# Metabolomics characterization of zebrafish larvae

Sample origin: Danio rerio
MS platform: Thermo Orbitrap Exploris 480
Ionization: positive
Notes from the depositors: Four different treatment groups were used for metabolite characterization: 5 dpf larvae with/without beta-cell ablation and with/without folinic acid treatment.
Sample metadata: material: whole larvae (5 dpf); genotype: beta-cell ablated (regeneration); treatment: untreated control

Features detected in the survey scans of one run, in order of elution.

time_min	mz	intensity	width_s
2.89	622.371	1.2e5	4
2.89	606.296	8.6e4	3
2.90	526.315	7.4e5	4
2.90	359.258	7.4e5	4
2.90	516.309	7.0e5	4
2.90	839.559	4.6e5	33
2.90	630.422	4.0e5	4
2.90	268.118	3.2e5	3
2.90	478.293	3.0e5	3
2.90	360.362	2.9e5	3
2.90	344.280	2.7e5	4
2.90	508.221	2.5e5	4
2.90	524.299	2.3e5	3
2.90	583.323	2.1e5	3
2.90	235.118	2.1e5	6
2.90	395.295	2.0e5	5
2.90	506.325	1.9e5	3
2.90	304.300	1.9e5	3
2.90	358.208	1.9e5	2
2.90	628.405	1.9e5	4
2.90	196.097	1.8e5	3
2.90	502.292	1.8e5	3
2.90	363.269	1.7e5	3
2.90	564.308	1.7e5	3
2.90	480.308	1.5e5	3
2.90	320.106	1.4e5	7
2.90	350.171	1.3e5	3
2.90	577.371	1.2e5	4
2.90	410.290	1.2e5	3
2.90	419.151	1.1e5	3
2.90	562.286	1.1e5	3
2.90	316.248	9.5e4	3
2.91	762.530	4.3e5	18
2.91	628.538	3.1e5	18
2.91	253.128	1.3e5	13
2.91	377.284	1.1e5	5
2.93	191.091	4.0e5	17
2.93	467.301	1.9e5	5
2.93	197.092	1.6e5	13
2.93	232.118	1.5e5	8
